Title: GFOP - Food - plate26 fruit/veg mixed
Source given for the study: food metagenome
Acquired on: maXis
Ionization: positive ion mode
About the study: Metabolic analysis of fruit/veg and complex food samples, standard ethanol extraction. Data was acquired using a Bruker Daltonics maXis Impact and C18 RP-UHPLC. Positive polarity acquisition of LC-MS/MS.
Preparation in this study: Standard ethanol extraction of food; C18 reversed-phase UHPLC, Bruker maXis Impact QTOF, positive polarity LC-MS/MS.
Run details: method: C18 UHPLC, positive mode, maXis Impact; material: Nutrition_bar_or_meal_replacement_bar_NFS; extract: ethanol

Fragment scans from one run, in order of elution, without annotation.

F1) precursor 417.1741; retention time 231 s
- 127.044 : 3
- 273.138 : 5
- 355.173 : 19
- 357.154 : 4
- 417.174 : 100

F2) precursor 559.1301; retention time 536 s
- 224.068 : 3
- 225.058 : 4
- 227.030 : 3
- 299.063 : 5
- 300.061 : 3
- 301.060 : 8
- 355.074 : 4
- 356.070 : 3
- 357.066 : 9
- 559.131 : 100

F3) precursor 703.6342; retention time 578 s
- 239.237 : 15
- 384.327 : 34
- 385.326 : 16
- 401.355 : 18
- 575.505 : 100
- 576.505 : 50
- 577.511 : 10
- 603.533 : 10
- 665.596 : 16
- 703.630 : 58

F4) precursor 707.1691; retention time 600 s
- 223.061 : 3
- 285.012 : 4
- 299.063 : 6
- 355.072 : 7
- 356.068 : 5
- 357.067 : 8
- 359.029 : 3
- 360.032 : 3
- 578.520 : 4
- 707.170 : 100

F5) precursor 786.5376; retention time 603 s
- 183.038 : 4
- 184.074 : 30
- 284.814 : 5
- 599.509 : 5
- 601.515 : 9
- 602.523 : 5
- 603.522 : 5
- 786.538 : 100

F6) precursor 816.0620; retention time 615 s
- 157.101 : 4
- 184.078 : 4
- 621.419 : 3
- 814.552 : 7
- 816.062 : 100

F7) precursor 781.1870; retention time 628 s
- 299.063 : 9
- 300.063 : 6
- 355.069 : 12
- 356.070 : 8
- 357.068 : 10
- 358.066 : 5
- 359.026 : 5
- 360.028 : 5
- 361.026 : 8
- 781.188 : 100

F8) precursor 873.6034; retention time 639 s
- 215.146 : 3
- 244.167 : 2
- 575.501 : 3
- 623.502 : 2
- 745.482 : 3
- 747.471 : 2
- 871.443 : 2
- 873.601 : 100

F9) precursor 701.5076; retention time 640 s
- 95.087 : 9
- 109.103 : 9
- 183.041 : 16
- 239.237 : 12
- 263.243 : 6
- 313.274 : 19
- 337.269 : 7
- 575.504 : 100
- 576.508 : 49
- 577.516 : 19

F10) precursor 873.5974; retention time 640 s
- 447.300 : 2
- 505.334 : 3
- 563.405 : 2
- 573.502 : 2
- 575.504 : 3
- 621.417 : 3
- 679.459 : 3
- 745.475 : 2
- 871.422 : 2
- 873.601 : 100

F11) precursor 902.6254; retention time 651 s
- 117.090 : 3
- 273.188 : 2
- 447.292 : 2
- 505.342 : 3
- 679.459 : 2
- 737.500 : 2
- 902.619 : 100

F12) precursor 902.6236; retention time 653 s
- 389.253 : 2
- 447.294 : 1
- 448.308 : 2
- 505.329 : 2
- 563.372 : 3
- 564.370 : 1
- 621.415 : 2
- 679.461 : 3
- 795.549 : 2
- 902.622 : 100

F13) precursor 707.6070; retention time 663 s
- 513.261 : 1
- 705.586 : 2
- 707.606 : 100

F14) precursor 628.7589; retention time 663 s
- 447.291 : 5
- 628.759 : 100

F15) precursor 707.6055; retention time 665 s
- 578.524 : 2
- 705.589 : 12
- 707.606 : 100

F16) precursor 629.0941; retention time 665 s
- 585.525 : 2
- 629.094 : 100

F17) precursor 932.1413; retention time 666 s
- 186.125 : 2
- 337.168 : 1
- 505.336 : 1
- 563.373 : 1
- 621.423 : 3
- 679.452 : 2
- 737.504 : 3
- 877.729 : 2
- 911.620 : 2
- 932.144 : 100

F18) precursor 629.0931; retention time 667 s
- 273.186 : 2
- 331.203 : 2
- 409.267 : 2
- 505.340 : 4
- 629.094 : 100

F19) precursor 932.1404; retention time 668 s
- 389.252 : 2
- 447.297 : 2
- 448.290 : 1
- 505.335 : 2
- 563.378 : 2
- 622.417 : 1
- 679.446 : 3
- 737.497 : 1
- 877.726 : 2
- 932.145 : 100

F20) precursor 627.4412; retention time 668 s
- 447.293 : 13
- 542.000 : 12
- 624.033 : 100
- 625.042 : 18
- 625.305 : 12

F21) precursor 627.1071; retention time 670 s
- 380.241 : 14
- 585.533 : 12
- 624.035 : 100
- 625.048 : 14
- 625.311 : 13

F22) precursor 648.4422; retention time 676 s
- 645.487 : 4
- 645.558 : 6
- 648.441 : 100

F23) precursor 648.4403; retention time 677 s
- 645.545 : 2
- 648.441 : 100

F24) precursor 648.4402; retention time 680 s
- 389.251 : 2
- 438.288 : 2
- 438.792 : 2
- 447.292 : 2
- 467.309 : 2
- 496.335 : 1
- 496.831 : 1
- 621.422 : 2
- 648.441 : 100

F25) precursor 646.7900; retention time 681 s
- 380.244 : 53
- 389.253 : 100
- 409.271 : 52
- 438.292 : 53
- 447.293 : 75
- 467.306 : 53
- 496.329 : 69
- 505.333 : 89
- 621.410 : 85
- 643.559 : 50

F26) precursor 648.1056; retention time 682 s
- 313.199 : 1
- 331.207 : 2
- 351.225 : 1
- 389.247 : 2
- 409.268 : 2
- 438.285 : 2
- 447.294 : 2
- 505.332 : 1
- 621.418 : 2
- 648.107 : 100

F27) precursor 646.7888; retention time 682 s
- 389.253 : 100
- 409.267 : 97
- 447.308 : 95
- 563.368 : 92
- 621.418 : 98

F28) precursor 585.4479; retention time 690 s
- 529.381 : 6
- 583.506 : 3
- 585.449 : 100

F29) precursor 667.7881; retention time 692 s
- 283.264 : 3
- 311.297 : 22
- 312.299 : 4
- 438.286 : 3
- 467.303 : 3
- 667.789 : 100

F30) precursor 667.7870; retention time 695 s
- 175.134 : 1
- 311.295 : 8
- 312.298 : 2
- 313.200 : 1
- 380.246 : 2
- 389.254 : 1
- 409.271 : 2
- 505.337 : 2
- 621.423 : 1
- 667.788 : 100

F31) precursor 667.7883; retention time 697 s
- 311.294 : 5
- 312.300 : 1
- 351.224 : 1
- 409.262 : 1
- 438.284 : 1
- 447.292 : 2
- 467.313 : 2
- 563.385 : 1
- 621.417 : 3
- 667.789 : 100

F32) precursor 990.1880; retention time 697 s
- 157.123 : 1
- 679.464 : 2
- 853.584 : 2
- 969.655 : 1
- 987.684 : 2
- 990.185 : 100

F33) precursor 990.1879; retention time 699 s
- 563.379 : 3
- 621.420 : 2
- 990.186 : 100

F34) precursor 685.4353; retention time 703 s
- 667.447 : 1
- 685.434 : 100

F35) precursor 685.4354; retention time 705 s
- 685.435 : 100

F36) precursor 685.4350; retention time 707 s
- 685.435 : 100

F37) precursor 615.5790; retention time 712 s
- 615.488 : 2
- 615.579 : 100

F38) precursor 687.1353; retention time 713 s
- 233.174 : 1
- 380.242 : 2
- 389.249 : 1
- 409.260 : 2
- 505.332 : 1
- 621.405 : 1
- 679.454 : 1
- 685.434 : 73
- 687.135 : 100

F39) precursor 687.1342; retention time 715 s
- 409.267 : 1
- 438.286 : 1
- 447.295 : 1
- 467.312 : 1
- 505.335 : 1
- 621.414 : 1
- 679.454 : 1
- 685.282 : 1
- 685.435 : 58
- 687.135 : 100

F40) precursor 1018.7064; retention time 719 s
- 1016.731 : 3
- 1018.706 : 100

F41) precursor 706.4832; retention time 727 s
- 409.268 : 2
- 438.792 : 2
- 467.313 : 2
- 563.373 : 2
- 706.482 : 100

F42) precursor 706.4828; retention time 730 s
- 409.261 : 1
- 438.288 : 2
- 438.791 : 1
- 447.290 : 1
- 467.313 : 1
- 496.326 : 1
- 505.335 : 1
- 525.355 : 1
- 679.462 : 1
- 706.482 : 100

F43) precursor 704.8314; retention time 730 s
- 117.089 : 65
- 157.100 : 59
- 371.242 : 91
- 438.287 : 62
- 447.303 : 80
- 467.306 : 62
- 496.325 : 100
- 554.872 : 64
- 563.378 : 79
- 621.422 : 80

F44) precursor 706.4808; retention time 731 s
- 380.242 : 1
- 447.294 : 1
- 467.311 : 1
- 496.326 : 2
- 505.334 : 1
- 525.352 : 1
- 525.858 : 1
- 554.370 : 1
- 563.376 : 1
- 706.483 : 100

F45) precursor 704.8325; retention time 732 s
- 117.093 : 58
- 371.243 : 44
- 380.248 : 100
- 409.269 : 98
- 438.288 : 83
- 447.294 : 83
- 467.305 : 67
- 467.816 : 48
- 496.339 : 84
- 563.375 : 74

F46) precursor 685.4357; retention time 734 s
- 684.426 : 2
- 685.435 : 100
- 685.519 : 4
- 685.617 : 2

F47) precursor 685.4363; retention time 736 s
- 685.436 : 100

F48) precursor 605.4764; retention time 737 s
- 127.114 : 6
- 183.175 : 5
- 383.317 : 27
- 384.322 : 5
- 405.297 : 23
- 411.355 : 5
- 439.378 : 13
- 461.356 : 5
- 602.538 : 5
- 605.477 : 100

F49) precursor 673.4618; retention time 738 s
- 183.171 : 5
- 383.320 : 13
- 405.298 : 13
- 439.376 : 6
- 461.362 : 6
- 605.477 : 100
- 606.476 : 47
- 607.472 : 5

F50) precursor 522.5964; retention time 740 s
- 522.598 : 100

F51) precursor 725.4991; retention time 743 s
- 148.996 : 36
- 467.247 : 8
- 597.484 : 20
- 598.490 : 9
- 685.435 : 98
- 686.436 : 54
- 687.445 : 15
- 706.487 : 10
- 723.496 : 39
- 725.495 : 100

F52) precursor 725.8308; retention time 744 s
- 148.997 : 15
- 575.502 : 5
- 576.503 : 4
- 597.486 : 9
- 598.489 : 5
- 685.435 : 44
- 686.435 : 24
- 687.432 : 6
- 723.492 : 8
- 725.830 : 100

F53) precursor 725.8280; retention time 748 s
- 148.997 : 9
- 438.290 : 2
- 467.254 : 2
- 575.502 : 3
- 597.480 : 5
- 685.434 : 29
- 686.440 : 13
- 687.439 : 3
- 723.491 : 9
- 725.828 : 100

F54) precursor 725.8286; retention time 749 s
- 148.997 : 5
- 447.296 : 1
- 575.503 : 1
- 597.482 : 2
- 679.454 : 1
- 685.434 : 16
- 686.438 : 9
- 687.438 : 2
- 723.496 : 5
- 725.829 : 100

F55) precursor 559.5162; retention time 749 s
- 559.383 : 5
- 559.418 : 5
- 559.516 : 100

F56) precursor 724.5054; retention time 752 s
- 148.997 : 30
- 380.245 : 13
- 409.278 : 8
- 438.284 : 16
- 554.378 : 9
- 575.500 : 12
- 597.488 : 14
- 607.387 : 8
- 685.434 : 100
- 686.440 : 37

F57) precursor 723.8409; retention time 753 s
- 148.998 : 36
- 409.271 : 21
- 438.295 : 14
- 496.326 : 11
- 575.509 : 18
- 597.481 : 19
- 598.487 : 13
- 685.436 : 100
- 686.436 : 38
- 687.447 : 11

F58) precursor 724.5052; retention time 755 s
- 148.998 : 33
- 409.266 : 22
- 438.285 : 14
- 447.298 : 10
- 467.308 : 16
- 563.377 : 10
- 597.483 : 20
- 679.458 : 11
- 685.439 : 100
- 686.437 : 40

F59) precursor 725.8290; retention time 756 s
- 148.998 : 3
- 496.331 : 1
- 575.506 : 1
- 597.487 : 2
- 598.482 : 1
- 685.434 : 9
- 686.440 : 4
- 687.450 : 1
- 723.485 : 2
- 725.830 : 100

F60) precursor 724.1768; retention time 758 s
- 148.997 : 22
- 409.260 : 19
- 467.309 : 14
- 496.327 : 11
- 505.331 : 10
- 597.492 : 20
- 621.412 : 8
- 685.435 : 100
- 686.439 : 44
- 720.554 : 9
